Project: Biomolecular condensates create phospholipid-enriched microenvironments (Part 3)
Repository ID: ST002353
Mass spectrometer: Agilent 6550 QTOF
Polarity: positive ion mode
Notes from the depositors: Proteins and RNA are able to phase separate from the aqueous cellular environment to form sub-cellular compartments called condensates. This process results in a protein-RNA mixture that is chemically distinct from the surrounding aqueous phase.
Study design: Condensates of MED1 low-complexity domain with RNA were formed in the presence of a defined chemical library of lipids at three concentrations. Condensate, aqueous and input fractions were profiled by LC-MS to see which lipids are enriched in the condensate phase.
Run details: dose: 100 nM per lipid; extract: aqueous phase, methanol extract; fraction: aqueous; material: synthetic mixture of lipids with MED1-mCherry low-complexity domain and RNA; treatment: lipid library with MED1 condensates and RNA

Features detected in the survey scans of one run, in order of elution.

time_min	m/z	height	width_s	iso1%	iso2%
9.16	643.106	6.0e3	11	-	-
9.16	575.550	5.7e3	10	-	-
9.16	796.992	5.7e3	10	-	-
9.16	316.251	5.7e3	7	-	-
9.18	185.092	4.2e4	20	12	-
9.18	473.265	2.4e4	50	39	-
9.18	399.107	2.3e4	36	22	-
9.18	371.001	2.3e4	16	-	-
9.18	355.292	1.1e4	25	-	-
9.18	276.191	1.0e4	9	-	-
9.18	249.073	1.0e4	16	-	-
9.18	251.130	8.8e3	42	-	-
9.18	372.246	7.8e3	19	-	-
9.18	212.168	7.0e3	6	-	-
9.18	367.225	6.9e3	30	-	-
9.18	166.091	5.8e3	27	-	-
9.18	411.356	4.8e3	23	-	-
9.18	191.143	4.7e3	10	-	-
9.19	674.463	2.4e4	72	48	-
9.19	719.010	1.5e4	13	34	78
9.19	372.996	9.9e3	13	-	-
9.19	279.193	8.1e3	5	-	-
9.19	355.320	8.0e3	40	-	-
9.19	263.124	7.9e3	33	-	-
9.19	275.123	7.3e3	26	-	-
9.19	355.230	6.1e3	15	-	-
9.19	341.241	5.7e3	10	-	-
9.19	561.534	5.7e3	7	-	-
9.19	723.003	5.5e3	6	-	-
9.19	169.123	4.3e3	14	-	-
9.19	386.328	4.2e3	13	-	-
9.21	384.258	2.4e4	40	25	-
9.21	150.076	2.2e4	24	-	-
9.21	86.060	1.3e4	32	-	-
9.21	276.194	1.3e4	12	-	-
9.21	239.126	1.1e4	16	-	-
9.21	262.105	9.7e3	10	-	-
9.21	287.193	8.3e3	25	-	-
9.21	573.535	8.0e3	11	-	-
9.21	259.161	7.3e3	9	-	-
9.21	329.272	7.0e3	16	-	-
9.21	261.166	6.9e3	26	-	-
9.21	265.089	6.7e3	6	-	-
9.21	333.316	6.1e3	14	-	-
9.21	230.141	5.8e3	14	-	-
9.21	217.120	4.9e3	7	-	-
9.21	297.209	4.7e3	7	-	-
9.21	399.351	4.5e3	13	-	-
9.22	335.233	4.0e4	50	26	-
9.22	210.135	3.8e4	10	-	-
9.22	318.301	2.4e4	10	-	-
9.22	283.201	2.0e4	52	-	-
9.22	559.520	1.2e4	10	43	-
9.22	299.229	1.1e4	13	-	-
9.22	411.286	1.0e4	31	-	-
9.22	211.134	9.4e3	13	-	-
9.22	145.097	8.2e3	38	-	-
9.22	252.126	8.0e3	40	-	-
9.22	372.315	6.0e3	15	-	-
9.22	194.154	5.0e3	22	-	-
9.22	387.286	4.5e3	11	-	-
9.22	284.197	4.4e3	12	-	-
9.24	547.520	2.2e4	10	38	-
9.24	922.010	1.2e4	49	-	-
9.24	371.256	1.2e4	44	-	-
9.24	461.359	1.2e4	33	-	-
9.24	369.306	8.6e3	39	-	-
9.24	385.305	6.9e3	35	-	-
9.24	167.081	6.8e3	14	-	-
9.26	173.092	3.3e4	14	-	-
9.26	370.253	1.7e4	89	-	-
9.26	242.069	9.6e3	4	-	-
9.26	341.274	9.5e3	42	-	-
9.26	427.284	6.1e3	28	-	-
9.26	468.968	5.6e3	6	-	-
9.26	452.483	5.3e3	4	-	-
9.28	124.086	3.7e4	78	-	-
9.28	531.489	2.5e4	9	-	-
9.28	545.504	1.9e4	10	40	-
9.28	262.180	1.6e4	18	-	-
9.28	261.143	1.1e4	8	-	-
9.28	533.503	1.1e4	6	-	-
9.29	146.081	2.7e4	10	-	-
9.29	412.280	1.5e4	39	-	-
9.32	517.473	3.0e4	9	-	-
9.36	354.012	2.6e4	6	-	-
9.36	503.457	2.2e4	8	-	-
9.41	660.118	2.6e4	4	-	-
9.42	655.124	3.7e4	12	-	-
9.51	345.069	2.4e4	12	-	-
9.64	323.134	3.1e4	46	-	-
9.65	312.326	2.7e4	11	-	-
9.65	360.363	1.9e4	6	-	-
9.67	238.116	1.9e4	37	-	-
9.69	306.130	4.3e4	14	-	-
9.69	209.118	2.2e4	41	-	-
9.71	342.336	2.4e4	8	-	-
9.72	138.091	2.8e4	39	-	-
9.75	423.431	3.6e4	10	-	-
9.75	284.295	2.5e4	12	-	-
